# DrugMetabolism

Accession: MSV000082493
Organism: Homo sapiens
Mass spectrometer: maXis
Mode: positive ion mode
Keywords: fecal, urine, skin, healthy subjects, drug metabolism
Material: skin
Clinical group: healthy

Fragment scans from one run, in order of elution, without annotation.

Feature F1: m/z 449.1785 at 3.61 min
1) 449.1786: 100
2) 429.2503: 11
3) 447.2760: 7
4) 227.1292: 5
5) 241.1499: 5
6) 430.2577: 5
7) 447.2390: 4
8) 411.2349: 4
9) 333.0934: 4
10) 133.0650: 4
11) 243.1476: 3
12) 307.1495: 3
13) 193.1223: 3
14) 259.1495: 2
15) 129.0496: 2
16) 289.1425: 2
17) 351.2152: 2
18) 431.2669: 2
19) 246.1441: 2
20) 222.1256: 2
21) 250.1456: 2
22) 125.0951: 2

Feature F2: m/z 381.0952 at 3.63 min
1) 381.0955: 100
2) 233.0772: 27
3) 379.2137: 22
4) 240.2305: 14
5) 234.0827: 12
6) 312.2071: 12
7) 147.1140: 12
8) 379.1739: 12
9) 335.1565: 11
10) 162.9921: 10
11) 193.0614: 10
12) 273.1498: 9
13) 295.1014: 9
14) 305.2055: 9
15) 379.1312: 9
16) 277.1280: 8
17) 291.1957: 8
18) 308.2330: 8
19) 81.0684: 8
20) 134.8270: 8
21) 153.0568: 8
22) 253.0457: 8

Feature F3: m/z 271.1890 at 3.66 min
1) 271.1854: 100
2) 260.1379: 13
3) 151.1082: 10
4) 194.9056: 9
5) 212.0998: 8
6) 210.1009: 7
7) 122.0643: 6
8) 162.1333: 6
9) 258.1373: 6
10) 229.2193: 6
11) 81.0675: 5
12) 249.1093: 5
13) 79.0483: 5
14) 227.1151: 5
15) 240.1297: 5
16) 225.0817: 5
17) 249.1356: 5
18) 252.1985: 5
19) 149.0557: 5
20) 229.0349: 5
21) 147.1124: 5
22) 263.0772: 4

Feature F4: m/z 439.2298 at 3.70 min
1) 439.2308: 100
2) 437.2459: 19
3) 233.0774: 10
4) 294.1197: 10
5) 437.1541: 8
6) 437.2822: 7
7) 312.1252: 6
8) 280.1548: 6
9) 425.1226: 5
10) 436.2602: 5
11) 424.1429: 4
12) 367.3270: 4
13) 417.0870: 4
14) 282.1070: 4
15) 403.2727: 4
16) 423.2477: 4
17) 194.0814: 4
18) 304.1806: 4
19) 433.7975: 4
20) 211.1290: 4
21) 187.1304: 4
22) 125.0526: 4

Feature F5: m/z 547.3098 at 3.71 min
1) 337.1042: 100
2) 545.3380: 41
3) 545.3004: 37
4) 547.3073: 34
5) 245.1398: 29
6) 341.1980: 26
7) 373.2225: 26
8) 227.1275: 23
9) 359.2021: 21
10) 261.1102: 21
11) 529.3038: 21
12) 233.0766: 20
13) 401.2200: 20
14) 387.2308: 18
15) 338.1087: 17
16) 337.1949: 14
17) 339.1125: 11
18) 217.1465: 10
19) 262.1191: 10
20) 335.2233: 10
21) 369.2251: 10
22) 387.1998: 10

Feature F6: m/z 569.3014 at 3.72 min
1) 569.2949: 100
2) 566.3735: 21
3) 567.3162: 14
4) 567.3689: 9
5) 305.2203: 6
6) 567.2617: 5
7) 135.1039: 5
8) 265.1431: 5
9) 306.1387: 5
10) 348.6994: 5
11) 227.1293: 4
12) 451.2685: 4
13) 225.1489: 4
14) 249.1461: 4
15) 395.2151: 4
16) 143.1208: 4
17) 233.1147: 4
18) 437.2208: 4
19) 81.0665: 3
20) 308.1612: 3
21) 565.3537: 3
22) 566.2969: 3

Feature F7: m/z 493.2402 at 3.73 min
1) 493.2419: 100
2) 491.2642: 17
3) 491.2939: 13
4) 491.2274: 6
5) 457.2880: 5
6) 179.0661: 4
7) 490.2464: 4
8) 295.0781: 4
9) 165.0951: 4
10) 417.2763: 4
11) 227.1266: 3
12) 357.2165: 3
13) 139.1161: 3
14) 391.2314: 3
15) 438.1718: 3
16) 305.1694: 3
17) 490.4689: 3
18) 240.1120: 3
19) 407.1929: 3
20) 164.9193: 3
21) 185.1225: 3
22) 291.1621: 3

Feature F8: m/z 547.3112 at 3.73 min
1) 337.1041: 100
2) 338.1088: 34
3) 529.2958: 26
4) 545.3104: 24
5) 545.3430: 21
6) 227.1254: 18
7) 387.2325: 16
8) 233.0848: 11
9) 199.0977: 9
10) 189.1146: 9
11) 512.3021: 9
12) 544.3295: 8
13) 217.1492: 8
14) 341.2011: 8
15) 415.2344: 7
16) 545.2540: 7
17) 175.0951: 7
18) 374.2183: 7
19) 213.1178: 6
20) 245.1402: 6
21) 253.1238: 6
22) 347.1881: 6

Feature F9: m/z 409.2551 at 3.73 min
1) 409.2572: 100
2) 407.2445: 24
3) 151.0731: 6
4) 233.0126: 5
5) 235.1011: 5
6) 313.1241: 5
7) 174.0125: 4
8) 224.1345: 4
9) 317.2109: 4
10) 392.1725: 4
11) 161.1237: 4
12) 169.1494: 4
13) 257.0562: 4
14) 289.1319: 4
15) 313.1698: 4
16) 338.2332: 4
17) 349.2103: 4
18) 353.2202: 4
19) 385.1540: 4
20) 223.1741: 4
21) 225.1146: 4
22) 339.0606: 4

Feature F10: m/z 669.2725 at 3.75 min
1) 669.2726: 100
2) 353.0992: 14
3) 337.1036: 13
4) 609.2563: 10
5) 610.2570: 7
6) 549.2256: 7
7) 227.1403: 3
8) 667.3741: 3
9) 354.1017: 2
10) 489.2123: 2
11) 338.1071: 2
12) 550.2329: 2
13) 337.2012: 2
14) 667.3260: 2
15) 169.0959: 2
16) 335.2216: 2
17) 321.2025: 2
18) 338.2098: 1
19) 359.1853: 1
20) 666.4237: 1
21) 430.1896: 1
22) 149.0896: 1

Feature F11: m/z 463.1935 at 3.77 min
1) 463.1948: 100
2) 461.2112: 8
3) 347.1095: 5
4) 461.2784: 5
5) 209.1158: 2
6) 267.1408: 2
7) 296.1243: 2
8) 411.2153: 2
9) 425.2288: 2
10) 325.1504: 2
11) 343.6620: 2
12) 334.1920: 2
13) 188.1022: 2
14) 286.1380: 2
15) 304.2947: 2
16) 341.1620: 2
17) 443.3453: 2
18) 147.1175: 2
19) 400.2480: 2
20) 205.0995: 2
21) 367.2555: 2
22) 377.1804: 2

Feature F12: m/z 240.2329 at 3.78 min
1) 240.2308: 100
2) 163.0729: 34
3) 105.0306: 12
4) 164.0812: 3
5) 97.0290: 3
6) 117.0871: 2
7) 145.1068: 2
8) 220.1014: 2
9) 165.1762: 2
10) 217.9646: 2
11) 165.0835: 2
12) 178.0735: 2
13) 207.0993: 2
14) 183.1683: 2
15) 198.9541: 2
16) 166.0504: 2
17) 209.0650: 2
18) 91.0497: 1
19) 127.0346: 1
20) 184.1782: 1
21) 135.0789: 1
22) 221.0560: 1

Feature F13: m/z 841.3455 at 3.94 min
1) 841.3458: 100
2) 781.3265: 17
3) 721.3015: 5
4) 782.3236: 5
5) 339.1971: 3
6) 783.3196: 2
7) 722.3112: 2
8) 601.2472: 2
9) 279.1756: 2
10) 541.2427: 1
11) 839.3162: 1
12) 661.2811: 1
13) 839.4283: 1
14) 460.2554: 1
15) 723.3096: 1
16) 662.2888: 1
17) 340.2067: 1
18) 341.2025: 1
19) 221.1347: 1
20) 261.1578: 1
21) 455.3021: 1
22) 481.2230: 1

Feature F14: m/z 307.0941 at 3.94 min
1) 307.0934: 100
2) 305.1530: 8
3) 245.0695: 7
4) 305.1772: 6
5) 227.0508: 6
6) 235.0899: 6
7) 271.0424: 5
8) 260.0434: 4
9) 255.1255: 4
10) 263.0761: 4
11) 207.1073: 3
12) 107.0807: 3
13) 236.0967: 3
14) 273.0920: 3
15) 273.2250: 3
16) 289.1151: 3
17) 123.0784: 3
18) 149.0518: 3
19) 171.0986: 3
20) 195.0914: 3
21) 232.0427: 3
22) 271.1745: 3

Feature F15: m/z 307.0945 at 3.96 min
1) 307.0965: 100
2) 167.0397: 15
3) 245.1972: 15
4) 172.9479: 14
5) 305.1907: 14
6) 281.0916: 13
7) 278.0504: 13
8) 305.1425: 12
9) 189.1170: 12
10) 287.1303: 11
11) 291.1939: 11
12) 229.1589: 10
13) 197.1078: 10
14) 215.0248: 10
15) 217.0351: 10
16) 199.0970: 10
17) 227.0554: 10
18) 147.1149: 9
19) 151.0488: 9
20) 205.8488: 9
21) 271.2083: 8
22) 282.0694: 8

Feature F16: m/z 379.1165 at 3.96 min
1) 379.1164: 100
2) 377.2357: 21
3) 319.1506: 11
4) 287.0887: 9
5) 265.1364: 9
6) 196.1300: 8
7) 151.1182: 8
8) 220.1116: 8
9) 329.1374: 8
10) 223.8051: 7
11) 170.0966: 7
12) 209.1496: 7
13) 359.3502: 7
14) 223.1228: 6
15) 239.1259: 6
16) 301.2539: 6
17) 377.1680: 6
18) 171.1169: 6
19) 183.0600: 6
20) 256.1465: 6
21) 191.1507: 6
22) 149.0542: 6

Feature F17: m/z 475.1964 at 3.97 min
1) 149.0570: 100
2) 163.0734: 44
3) 149.0189: 43
4) 193.0852: 30
5) 473.2834: 26
6) 415.1888: 21
7) 164.0754: 21
8) 117.0867: 19
9) 416.1902: 19
10) 150.0621: 17
11) 125.0918: 13
12) 257.0976: 12
13) 194.0925: 11
14) 261.1097: 11
15) 203.1035: 10
16) 173.1277: 10
17) 459.3077: 10
18) 355.1724: 10
19) 193.1525: 9
20) 472.3145: 9
21) 84.0504: 9
22) 351.1938: 9

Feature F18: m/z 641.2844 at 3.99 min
1) 641.2864: 100
2) 227.1231: 27
3) 639.3372: 27
4) 453.1753: 24
5) 454.1808: 13
6) 471.1898: 8
7) 283.1216: 8
8) 400.7198: 8
9) 209.0448: 8
10) 263.0808: 7
11) 418.0239: 6
12) 472.1953: 6
13) 125.0899: 6
14) 337.1093: 6
15) 415.2252: 6
16) 331.1289: 6
17) 217.0435: 6
18) 338.1104: 5
19) 384.9851: 5
20) 171.1045: 5
21) 625.2911: 5
22) 337.2406: 4

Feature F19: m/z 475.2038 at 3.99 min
1) 475.2053: 100
2) 163.0749: 45
3) 355.1630: 23
4) 149.0221: 22
5) 89.0546: 21
6) 473.2772: 21
7) 415.1829: 20
8) 149.0583: 15
9) 295.1147: 11
10) 193.0861: 10
11) 416.1962: 9
12) 473.2093: 8
13) 161.0373: 8
14) 397.2616: 8
15) 209.1684: 7
16) 229.1425: 7
17) 233.0829: 7
18) 239.1261: 7
19) 183.1016: 7
20) 305.1639: 7
21) 473.3344: 6
22) 197.0137: 6

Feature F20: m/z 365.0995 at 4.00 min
1) 365.1010: 100
2) 180.9884: 8
3) 363.2186: 6
4) 198.9972: 4
5) 173.1270: 4
6) 363.2705: 3
7) 363.1755: 3
8) 264.1320: 3
9) 195.0932: 3
10) 177.1323: 2
11) 151.1032: 2
12) 155.0698: 2
13) 162.9843: 2
14) 282.0465: 2
15) 225.1092: 2
16) 163.0728: 2
17) 163.0937: 2
18) 237.1114: 2
19) 241.1474: 2
20) 225.1561: 2
21) 264.2654: 2
22) 285.9697: 2

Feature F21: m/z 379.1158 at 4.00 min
1) 379.1161: 100
2) 377.2301: 28
3) 377.1672: 18
4) 235.0076: 11
5) 308.6716: 11
6) 157.0817: 11
7) 205.0151: 10
8) 271.0861: 10
9) 149.0516: 10
10) 205.0741: 10
11) 359.2026: 10
12) 377.2817: 9
13) 125.0556: 9
14) 183.1042: 9
15) 343.2238: 9
16) 217.1652: 9
17) 353.0642: 9
18) 370.1733: 9
19) 139.1143: 8
20) 167.0260: 8
21) 186.1348: 8
22) 280.1953: 8

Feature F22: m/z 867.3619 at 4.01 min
1) 867.3621: 100
2) 747.3181: 18
3) 807.3415: 12
4) 437.1926: 7
5) 627.2858: 7
6) 365.2069: 6
7) 865.4966: 6
8) 507.2376: 5
9) 473.1843: 5
10) 865.4292: 5
11) 865.5611: 4
12) 808.3359: 4
13) 461.2474: 4
14) 861.3007: 4
15) 439.2313: 4
16) 591.3347: 3
17) 606.3167: 3
18) 562.2102: 3
19) 846.4168: 3
20) 291.1987: 3
21) 833.9233: 3
22) 265.0845: 3

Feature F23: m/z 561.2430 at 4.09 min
1) 561.2400: 100
2) 559.3075: 23
3) 501.2279: 14
4) 541.3343: 14
5) 345.2052: 12
6) 227.1291: 10
7) 559.3733: 9
8) 335.2165: 8
9) 261.1147: 7
10) 149.0912: 7
11) 558.3221: 7
12) 260.1496: 7
13) 249.1854: 7
14) 233.1140: 7
15) 558.3527: 7
16) 559.2147: 6
17) 441.2059: 6
18) 503.2957: 6
19) 249.1386: 6
20) 351.1707: 6
21) 557.3062: 6
22) 558.2227: 6

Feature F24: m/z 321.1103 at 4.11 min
1) 321.1093: 100
2) 301.2231: 12
3) 134.0283: 9
4) 251.1054: 9
5) 220.1052: 8
6) 287.1170: 7
7) 248.1768: 7
8) 258.0915: 6
9) 149.0949: 6
10) 275.1584: 6
11) 283.3153: 6
12) 311.1584: 6
13) 167.0344: 6
14) 249.0437: 6
15) 131.0407: 6
16) 181.1229: 6
17) 176.0805: 5
18) 303.2109: 5
19) 93.0654: 5
20) 319.2612: 5
21) 303.2719: 5
22) 211.0697: 4

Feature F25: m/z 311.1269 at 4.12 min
1) 311.1252: 100
2) 293.2125: 32
3) 155.1055: 30
4) 277.2145: 21
5) 173.1148: 20
6) 142.9359: 18
7) 249.2202: 15
8) 294.2200: 12
9) 309.1736: 10
10) 309.2091: 10
11) 181.1278: 9
12) 141.1258: 9
13) 157.0846: 9
14) 149.0501: 8
15) 278.2928: 8
16) 309.1398: 8
17) 175.1063: 7
18) 189.1130: 7
19) 79.0470: 7
20) 167.1046: 7
21) 293.2498: 7
22) 295.2235: 7

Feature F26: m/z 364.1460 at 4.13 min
1) 341.1355: 100
2) 237.1096: 66
3) 133.0829: 64
4) 243.0959: 44
5) 354.6852: 35
6) 163.1105: 31
7) 211.9258: 31
8) 231.9404: 31
9) 219.1334: 27
10) 347.2297: 26
11) 95.0870: 25
12) 178.0826: 25
13) 248.9280: 25
14) 259.1281: 25
15) 232.1465: 24
16) 359.1421: 23
17) 153.0867: 22
18) 173.9481: 22
19) 235.1660: 22
20) 251.1059: 22
21) 263.1589: 22
22) 287.1909: 22

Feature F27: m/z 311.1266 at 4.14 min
1) 311.1257: 100
2) 293.2081: 47
3) 249.2221: 46
4) 142.9368: 36
5) 141.1248: 18
6) 277.2142: 17
7) 291.1948: 16
8) 155.1046: 15
9) 197.1531: 14
10) 309.1435: 13
11) 309.2095: 12
12) 295.2109: 12
13) 167.1051: 10
14) 275.2035: 10
15) 173.1213: 9
16) 179.1220: 9
17) 127.1088: 8
18) 250.2283: 8
19) 125.0559: 7
20) 167.0600: 7
21) 232.2188: 7
22) 273.2331: 7

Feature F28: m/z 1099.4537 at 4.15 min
1) 1099.4539: 100
2) 1039.4325: 7
3) 1040.4214: 4
4) 1041.4467: 3
5) 859.3694: 3
6) 799.3501: 3
7) 979.4096: 2
8) 919.4009: 2
9) 980.4205: 2
10) 417.2579: 1
11) 740.3323: 1
12) 477.2543: 1
13) 788.4674: 1
14) 679.3079: 1
15) 1095.5112: 1
16) 1097.4393: 1
17) 739.3211: 1
18) 337.1023: 1
19) 1040.5031: 1
20) 239.1441: 1
21) 453.2740: 1
22) 538.2903: 1

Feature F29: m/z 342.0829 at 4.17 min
1) 149.0572: 100
2) 283.0265: 78
3) 105.0297: 71
4) 285.0284: 18
5) 342.0821: 15
6) 238.9987: 14
7) 265.0134: 12
8) 281.0303: 10
9) 284.0282: 8
10) 212.9851: 7
11) 150.0624: 7
12) 163.0721: 7
13) 340.1140: 7
14) 106.0352: 6
15) 267.0105: 4
16) 182.9743: 4
17) 194.9742: 3
18) 266.0123: 3
19) 287.0218: 3
20) 286.0333: 2
21) 220.9911: 2
22) 237.0051: 2

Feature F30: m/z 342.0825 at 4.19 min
1) 149.0573: 100
2) 105.0298: 89
3) 283.0254: 87
4) 239.0010: 18
5) 342.0809: 16
6) 284.0258: 15
7) 265.0130: 14
8) 150.0616: 13
9) 163.0727: 12
10) 212.9868: 8
11) 267.0144: 8
12) 106.0330: 8
13) 340.1153: 7
14) 182.9717: 7
15) 285.0291: 6
16) 200.9812: 4
17) 220.9886: 3
18) 269.0135: 3
19) 287.0201: 3
20) 281.0277: 3
21) 194.9716: 3
22) 230.9932: 3
